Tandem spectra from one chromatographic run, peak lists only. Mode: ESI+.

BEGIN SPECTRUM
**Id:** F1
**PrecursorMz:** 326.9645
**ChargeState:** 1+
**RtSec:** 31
No.,mz,relative abundance
1,309.159,100
2,308.180,63
3,251.044,54
4,133.015,21
5,177.048,13
6,269.129,10
7,253.146,9
8,283.149,9
9,291.123,9
10,280.238,8
11,267.176,8
12,239.116,8
13,310.091,7
14,281.163,7
15,221.086,7
16,252.150,6
17,299.100,6
18,265.107,5
19,89.043,5
20,174.959,5
21,233.206,4
22,213.094,4
23,199.097,4
24,235.176,4
25,227.146,3
26,215.087,3
27,270.053,3
END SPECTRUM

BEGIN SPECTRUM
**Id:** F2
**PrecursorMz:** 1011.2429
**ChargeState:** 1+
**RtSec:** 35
No.,mz,relative abundance
1,993.572,100
2,992.499,64
3,967.463,30
4,952.636,29
5,994.458,29
6,981.077,27
7,982.333,25
8,995.934,23
9,988.902,23
10,965.804,22
11,986.298,16
12,858.055,16
13,973.629,15
14,919.677,14
15,990.831,12
16,950.499,9
17,487.414,9
18,880.577,9
19,949.310,9
20,974.652,8
21,485.374,8
22,969.053,8
23,938.779,7
24,775.311,7
25,951.671,7
26,520.550,7
27,957.384,6
28,734.134,6
29,545.413,6
30,867.412,5
31,886.254,5
32,659.311,5
33,615.407,5
34,811.589,5
35,527.466,5
36,1003.479,5
END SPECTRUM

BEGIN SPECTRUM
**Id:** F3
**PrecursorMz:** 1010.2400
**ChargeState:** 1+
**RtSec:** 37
No.,mz,relative abundance
1,992.634,100
2,991.563,58
3,1000.127,47
4,989.751,37
5,998.805,35
6,982.125,33
7,966.641,28
8,952.044,24
9,985.190,21
10,974.639,21
11,995.614,18
12,987.214,15
13,1002.121,15
14,983.111,12
15,948.702,12
16,973.660,12
17,996.928,11
18,1001.238,11
19,972.145,9
20,994.909,9
21,975.552,9
22,979.416,8
23,858.484,8
24,907.420,8
25,843.505,8
26,817.021,7
27,988.425,7
28,411.164,7
29,754.595,7
30,957.901,7
31,949.523,6
32,993.558,6
33,888.622,6
34,871.691,6
35,980.148,6
36,485.368,5
END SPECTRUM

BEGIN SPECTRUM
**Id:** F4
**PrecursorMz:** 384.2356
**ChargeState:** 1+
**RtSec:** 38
No.,mz,relative abundance
1,366.162,100
2,367.098,64
3,348.376,14
4,365.207,12
5,341.277,12
6,340.118,11
7,356.169,11
8,349.244,10
9,375.710,10
10,374.923,10
11,262.949,9
12,324.237,9
13,338.157,7
14,325.077,6
15,271.235,5
16,256.148,5
17,285.146,5
18,323.253,4
19,327.109,4
20,322.087,4
21,227.184,4
22,321.107,3
23,270.061,3
24,241.095,3
25,343.027,3
26,295.155,3
27,307.175,3
28,377.800,3
END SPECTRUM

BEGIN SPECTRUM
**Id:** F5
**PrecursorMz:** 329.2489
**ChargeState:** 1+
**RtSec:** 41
No.,mz,relative abundance
1,311.169,100
2,252.891,33
3,250.936,13
4,215.095,10
5,229.072,10
6,312.059,8
7,255.151,5
8,134.976,5
9,293.169,5
10,175.002,4
11,120.956,4
12,201.064,4
13,269.246,4
14,144.998,4
15,130.981,4
16,149.091,3
17,97.029,3
18,111.057,3
19,213.153,3
20,171.140,3
21,158.994,3
END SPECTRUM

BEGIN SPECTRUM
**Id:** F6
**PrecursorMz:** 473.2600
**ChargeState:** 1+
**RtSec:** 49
No.,mz,relative abundance
1,455.192,100
2,456.233,32
3,464.861,29
4,464.042,28
5,429.129,26
6,413.128,18
7,431.089,16
8,457.289,14
9,445.066,13
10,417.236,10
11,411.133,9
12,437.265,8
13,416.172,8
14,430.072,7
15,291.103,7
16,341.270,6
17,435.327,6
18,343.205,6
19,441.754,6
20,458.129,6
21,438.341,5
22,427.336,5
23,415.194,5
24,412.212,5
25,265.054,5
26,370.919,5
27,359.152,4
28,207.087,4
29,451.417,4
30,398.207,4
31,301.214,4
32,413.951,4
33,407.895,4
34,386.159,4
35,426.078,4
36,397.395,4
END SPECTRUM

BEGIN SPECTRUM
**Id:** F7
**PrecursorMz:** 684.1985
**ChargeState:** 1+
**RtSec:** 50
No.,mz,relative abundance
1,359.026,100
2,341.016,56
3,355.068,44
4,221.083,35
5,225.042,26
6,429.086,25
7,149.044,22
8,285.008,20
9,299.062,11
10,239.094,11
11,281.050,10
12,400.982,7
13,418.992,6
14,361.172,5
15,619.844,5
16,311.062,5
17,509.026,4
18,324.915,4
19,476.453,4
20,195.126,4
21,125.999,4
22,325.975,4
23,579.987,4
24,163.008,4
25,658.499,4
26,453.865,4
27,325.271,3
END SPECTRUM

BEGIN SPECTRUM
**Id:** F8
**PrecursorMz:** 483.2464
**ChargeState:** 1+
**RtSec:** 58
No.,mz,relative abundance
1,465.152,100
2,415.137,91
3,466.134,37
4,227.128,19
5,474.148,14
6,199.116,11
7,447.145,10
8,423.253,7
9,313.380,6
10,439.063,6
11,464.451,5
12,125.021,5
13,295.151,5
14,171.089,5
15,455.367,5
16,460.920,5
17,213.204,5
18,448.268,4
19,421.189,4
20,241.159,4
21,471.472,4
22,351.168,3
23,462.466,3
24,410.991,3
25,449.352,3
END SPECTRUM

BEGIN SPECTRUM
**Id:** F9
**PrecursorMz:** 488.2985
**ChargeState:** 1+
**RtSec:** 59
No.,mz,relative abundance
1,415.165,100
2,470.204,69
3,471.276,55
4,479.764,22
5,444.199,20
6,478.917,18
7,445.223,16
8,401.019,14
9,485.313,12
10,459.260,11
11,428.282,8
12,413.327,7
13,429.334,6
14,460.227,6
15,453.308,6
16,458.044,6
17,472.087,5
18,451.871,5
19,119.074,5
20,425.366,5
21,416.148,5
22,418.910,4
23,327.151,4
24,351.200,4
25,325.300,4
26,408.007,4
27,295.132,4
28,467.152,4
29,434.674,4
30,472.932,4
31,390.152,4
32,481.924,4
33,369.732,3
34,433.313,3
35,477.436,3
36,442.168,3
END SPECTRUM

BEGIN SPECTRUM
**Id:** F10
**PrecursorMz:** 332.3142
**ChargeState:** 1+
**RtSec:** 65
No.,mz,relative abundance
1,314.147,100
2,315.172,45
3,122.144,45
4,290.176,27
5,288.171,14
6,108.084,14
7,255.046,10
8,296.189,8
9,316.317,7
10,109.061,7
11,270.140,6
12,254.019,6
13,273.169,6
14,257.948,6
15,320.137,5
16,291.162,5
17,305.153,5
18,322.977,5
19,304.149,5
20,256.140,4
21,289.207,4
22,297.142,4
23,286.219,4
24,240.172,4
25,272.066,4
26,258.959,4
27,175.035,3
28,118.083,3
29,213.173,3
30,133.993,3
31,301.364,3
32,302.991,3
END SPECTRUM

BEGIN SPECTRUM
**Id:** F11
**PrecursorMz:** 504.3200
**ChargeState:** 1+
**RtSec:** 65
No.,mz,relative abundance
1,108.044,100
2,121.028,14
3,411.062,14
4,486.104,11
5,251.047,5
6,412.041,5
7,487.097,4
8,119.085,3
9,90.091,3
10,149.045,3
END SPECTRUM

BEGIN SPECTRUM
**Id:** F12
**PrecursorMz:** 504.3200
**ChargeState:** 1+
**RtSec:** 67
No.,mz,relative abundance
1,487.155,100
2,495.902,57
3,486.187,56
4,373.196,39
5,469.236,34
6,494.901,33
7,460.277,32
8,363.325,29
9,492.939,27
10,378.175,24
11,281.996,24
12,281.095,21
13,415.148,21
14,461.312,16
15,444.254,15
16,416.085,13
17,468.533,13
18,377.092,11
19,445.283,11
20,487.827,10
21,492.230,9
22,424.037,9
23,410.970,9
24,417.123,8
25,448.320,8
26,108.043,8
27,446.297,7
28,457.091,6
29,362.259,6
30,403.970,6
31,451.353,6
32,411.993,6
33,297.178,6
34,429.433,6
35,459.297,6
36,341.087,6
END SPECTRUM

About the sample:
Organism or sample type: Homo sapiens
Instrument: LTQ Orbitrap Velos
Preparation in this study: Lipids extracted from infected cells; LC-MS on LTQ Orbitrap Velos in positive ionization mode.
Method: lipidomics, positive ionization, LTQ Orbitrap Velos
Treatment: mock infection
Dose: MOI 5
Time: 36 h post-infection
Strain: 2B4
Material: cells
Project: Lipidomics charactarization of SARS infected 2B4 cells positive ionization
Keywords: proteomics
Accession: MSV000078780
